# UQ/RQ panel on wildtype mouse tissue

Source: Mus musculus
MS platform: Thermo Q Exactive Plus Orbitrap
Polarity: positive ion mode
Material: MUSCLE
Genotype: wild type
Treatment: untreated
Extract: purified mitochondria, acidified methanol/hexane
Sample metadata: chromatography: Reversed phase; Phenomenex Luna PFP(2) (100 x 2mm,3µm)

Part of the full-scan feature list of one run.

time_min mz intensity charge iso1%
0.42 760.963 8.2e4 1 18
0.43 782.451 6.3e4 - -
0.44 672.911 2.1e5 - -
0.44 694.924 1.8e5 1 17
0.44 716.937 1.5e5 1 19
0.44 738.445 1.5e5 1 40
0.44 628.383 3.8e5 2 64
0.44 606.370 3.8e5 2 60
0.45 650.396 3.5e5 2 69
0.45 672.410 3.3e5 1 30
0.45 694.422 2.9e5 1 28
0.45 716.435 2.1e5 1 34
0.45 738.950 1.2e5 1 19
0.45 760.460 1.0e5 - -
0.47 812.509 5.9e4 - -
0.48 792.556 2.3e5 1 47
0.48 928.772 9.0e4 1 57
0.48 834.603 6.5e4 1 48
0.48 806.570 4.1e5 1 54
0.48 736.433 2.0e5 1 37
0.48 780.455 1.1e5 1 42
0.48 788.624 1.0e5 1 43
0.48 782.586 9.5e4 1 48
0.48 762.604 8.7e4 1 35
0.48 786.603 8.1e4 - -
0.48 900.743 6.6e4 1 62
0.48 608.385 3.3e5 1 26
0.48 604.354 2.9e5 1 33
0.48 648.380 2.9e5 1 31
0.48 692.406 2.4e5 1 36
0.48 652.412 2.4e5 1 27
0.48 696.436 1.5e5 1 38
0.48 619.341 1.5e5 1 44
0.48 709.393 9.2e4 1 50
0.48 740.450 7.8e4 - -
0.48 807.333 6.9e4 1 37
0.48 761.589 6.5e4 - -
0.48 758.571 6.4e4 1 48
0.48 907.424 4.7e6 1 45
0.48 686.315 3.1e6 1 33
0.48 683.307 1.2e6 2 71
0.48 664.334 1.1e6 1 35
0.48 902.468 6.1e5 1 47
0.48 923.394 2.0e5 1 44
0.48 702.281 1.1e5 1 34
0.48 959.365 7.1e4 1 41
0.48 681.360 6.7e4 1 34
0.48 885.436 6.1e4 - -
0.49 708.297 1.4e5 - -
0.49 929.405 1.1e5 - -
0.49 694.297 8.5e4 2 62
0.66 790.556 5.3e4 - -
0.66 807.574 8.2e4 - -
0.85 840.567 6.0e4 1 49
0.88 796.562 1.4e5 1 55
0.89 768.539 1.5e6 1 50
0.89 751.512 4.4e5 1 75
0.89 773.494 3.1e5 1 49
0.91 708.492 1.9e5 1 42
0.94 664.462 2.8e5 1 37
0.96 620.438 2.8e5 1 36
0.97 776.573 7.8e4 1 47
1.00 732.548 1.4e5 1 40
1.03 688.521 2.0e5 1 42
1.06 644.495 3.2e5 1 34
1.09 600.469 2.5e5 1 49
1.10 790.556 7.6e4 - -
1.16 658.511 9.5e4 1 40
1.18 702.537 6.5e4 - -
1.20 614.485 1.7e5 1 32
1.28 804.605 7.6e4 1 51
1.33 760.581 1.8e5 1 44
1.37 792.555 3.6e5 - -
1.37 716.553 2.0e5 1 45
1.38 794.563 5.6e4 - -
1.39 793.558 1.8e5 - -
1.42 672.526 2.9e5 1 39
1.48 628.500 3.6e5 1 35
1.50 818.616 8.3e4 1 47
1.56 774.595 9.8e4 - -
1.61 730.569 1.3e5 - -
1.62 731.573 5.6e4 - -
1.68 686.542 1.5e5 - -
1.68 687.545 6.3e4 1 30
1.74 642.516 1.8e5 1 37
2.62 806.570 1.5e5 - -
2.63 619.500 1.3e5 - -
2.63 782.570 8.3e4 - -
3.91 734.570 3.0e5 1 48
3.91 806.570 2.8e5 1 50
3.91 782.570 1.7e5 1 47
3.91 788.623 1.6e5 1 49
3.91 834.602 1.5e5 1 49
3.91 762.606 1.2e5 1 43
3.91 810.598 1.2e5 1 44
3.91 786.604 1.1e5 1 40
3.91 756.552 7.7e4 1 48
3.91 784.585 7.7e4 1 41
3.91 675.567 6.6e4 1 46
3.91 815.702 6.5e4 - -
